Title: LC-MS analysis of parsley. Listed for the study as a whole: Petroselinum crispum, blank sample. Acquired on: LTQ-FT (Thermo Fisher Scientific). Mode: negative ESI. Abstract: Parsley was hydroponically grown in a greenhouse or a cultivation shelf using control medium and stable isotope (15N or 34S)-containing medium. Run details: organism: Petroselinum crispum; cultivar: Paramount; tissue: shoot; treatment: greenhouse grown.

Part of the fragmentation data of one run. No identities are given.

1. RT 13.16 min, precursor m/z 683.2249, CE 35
strong (>30%): 341.1641 342.2306

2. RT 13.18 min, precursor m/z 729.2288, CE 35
strong (>30%): 711.9717

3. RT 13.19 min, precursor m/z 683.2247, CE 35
strong (>30%): 341.1171 342.0505

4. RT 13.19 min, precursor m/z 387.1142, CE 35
strong (>30%): 342.0382

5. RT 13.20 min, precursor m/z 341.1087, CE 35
strong (>30%): 160.9709 178.9740 179.9209
medium (5-30%): 100.9254 102.0218 113.0875 113.9719 119.0096 120.0273 130.9839 142.9996 143.9765 161.9891
weak (<5%): 131.9308 149.0742

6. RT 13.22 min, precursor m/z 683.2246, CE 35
strong (>30%): 341.1635 342.2119

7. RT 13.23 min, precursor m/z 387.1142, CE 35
strong (>30%): 341.3600 342.2471

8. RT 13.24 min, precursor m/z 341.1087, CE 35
strong (>30%): 143.0440 178.8857 180.0072
medium (5-30%): 101.0468 113.1041 114.0982 118.9938 130.9937 143.9949 150.0648 160.9774 162.0231
weak (<5%): 115.0737 120.0599 125.0588 132.0955 149.0313 281.9379

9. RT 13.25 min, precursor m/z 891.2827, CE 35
strong (>30%): 707.1258

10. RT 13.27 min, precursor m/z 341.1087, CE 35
strong (>30%): 178.9610 180.0297
medium (5-30%): 112.9438 114.0207 118.9088 119.8934 130.9956 142.8970 143.9428 158.1295 160.9015 161.9874
weak (<5%): 100.9400 101.8915 149.0571

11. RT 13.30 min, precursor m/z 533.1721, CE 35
strong (>30%): 191.1076

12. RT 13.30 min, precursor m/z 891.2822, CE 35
strong (>30%): 386.1998 871.9357
medium (5-30%): 443.1148 548.8203 591.4009

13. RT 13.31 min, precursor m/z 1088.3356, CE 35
strong (>30%): 515.6141

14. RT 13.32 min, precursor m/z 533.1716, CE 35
strong (>30%): 190.9711

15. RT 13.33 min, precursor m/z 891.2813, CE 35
strong (>30%): 298.1647 386.9263 387.5503 613.5093

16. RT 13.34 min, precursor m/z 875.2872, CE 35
strong (>30%): 856.4217
medium (5-30%): 667.5037

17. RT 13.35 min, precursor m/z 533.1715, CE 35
strong (>30%): 190.9809

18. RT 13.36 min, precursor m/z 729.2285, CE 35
strong (>30%): 446.7296 507.2532

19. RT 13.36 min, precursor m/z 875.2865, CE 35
strong (>30%): 665.3790

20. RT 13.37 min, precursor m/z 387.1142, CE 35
strong (>30%): 341.1915

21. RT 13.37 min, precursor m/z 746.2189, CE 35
strong (>30%): 554.2529 566.1538
medium (5-30%): 247.7389 373.6847 434.0139

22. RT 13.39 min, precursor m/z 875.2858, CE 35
strong (>30%): 667.4645

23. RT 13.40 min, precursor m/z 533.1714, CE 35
strong (>30%): 191.0538

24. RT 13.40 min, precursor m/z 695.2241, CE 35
strong (>30%): 353.2731 503.2947
weak (<5%): 504.4695

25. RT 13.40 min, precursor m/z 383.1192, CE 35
strong (>30%): 191.0321

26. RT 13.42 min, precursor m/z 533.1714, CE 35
strong (>30%): 190.9946 192.0601

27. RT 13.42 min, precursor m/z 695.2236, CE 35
strong (>30%): 503.2187
medium (5-30%): 353.2756
weak (<5%): 594.1799

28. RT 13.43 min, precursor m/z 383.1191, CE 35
strong (>30%): 191.0271

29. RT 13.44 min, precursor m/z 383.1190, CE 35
strong (>30%): 191.0069

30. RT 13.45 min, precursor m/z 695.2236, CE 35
strong (>30%): 503.1772
medium (5-30%): 353.1140
weak (<5%): 323.1202 631.2482

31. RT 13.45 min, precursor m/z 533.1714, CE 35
strong (>30%): 190.9944

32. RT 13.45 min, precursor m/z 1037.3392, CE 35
strong (>30%): 829.6584 845.0895

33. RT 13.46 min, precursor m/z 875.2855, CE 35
strong (>30%): 372.2241 406.3268 589.4451 645.7806 747.9246 832.1699

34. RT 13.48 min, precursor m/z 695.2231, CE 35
strong (>30%): 323.0953 353.2548 503.3375 504.2753 673.3392

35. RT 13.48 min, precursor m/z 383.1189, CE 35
strong (>30%): 191.0610 192.0285

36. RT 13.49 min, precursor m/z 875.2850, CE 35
strong (>30%): 370.9626 372.3691 666.1683 675.1411 748.2406 756.1231 832.4738

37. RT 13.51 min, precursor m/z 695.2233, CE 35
strong (>30%): 323.0858 443.0201 503.2196 504.0370

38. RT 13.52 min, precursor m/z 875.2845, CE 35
strong (>30%): 371.3088 491.9990 630.4490 646.2169 748.0298
medium (5-30%): 342.1654 534.0989 744.1669

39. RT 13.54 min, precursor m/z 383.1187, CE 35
strong (>30%): 191.0115 192.1117

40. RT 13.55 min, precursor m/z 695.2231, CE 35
strong (>30%): 503.1354
medium (5-30%): 373.0906 504.2931

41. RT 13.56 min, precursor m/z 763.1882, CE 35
strong (>30%): 421.0061 533.3428 665.1216
medium (5-30%): 240.9212 259.0876 443.1312 456.2314 475.1580 534.5482 540.3339 557.1184 570.8882 572.0962 573.3889 717.3618 744.9702
weak (<5%): 555.7893

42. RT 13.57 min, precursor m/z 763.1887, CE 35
strong (>30%): 259.1609 421.4874 533.0105 571.4530
medium (5-30%): 405.0221 420.3149 572.2826 625.5418 647.0294 665.0914 714.2222 745.1118

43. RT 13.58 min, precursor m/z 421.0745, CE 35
strong (>30%): 191.0342

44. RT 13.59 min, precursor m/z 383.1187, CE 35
strong (>30%): 191.0778 192.1035 193.1097
medium (5-30%): 272.9392
weak (<5%): 205.0880

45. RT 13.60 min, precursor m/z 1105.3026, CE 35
strong (>30%): 843.9355 1086.0232
medium (5-30%): 743.9232

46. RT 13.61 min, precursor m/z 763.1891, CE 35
strong (>30%): 421.1293 533.1323 570.9952 572.1566
medium (5-30%): 259.1173 289.1442 340.9282 423.2132 439.1337 480.9214 521.1574 535.1487 573.2559 601.2253 626.2301 664.9446 719.8950
weak (<5%): 351.3564 479.9729 509.2167 532.1161

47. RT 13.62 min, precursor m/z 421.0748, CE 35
strong (>30%): 191.0905

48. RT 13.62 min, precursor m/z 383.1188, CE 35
strong (>30%): 190.9805 192.0561 193.1292
medium (5-30%): 273.0552
weak (<5%): 223.0764 365.1163

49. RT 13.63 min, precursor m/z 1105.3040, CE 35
strong (>30%): 844.1161 881.2281 1065.5930 1085.9093
medium (5-30%): 993.7979

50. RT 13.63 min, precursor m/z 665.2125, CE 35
strong (>30%): 191.0353
medium (5-30%): 473.1223
weak (<5%): 323.1992 383.0807 412.9263 472.2447

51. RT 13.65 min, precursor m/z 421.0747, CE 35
strong (>30%): 191.0635
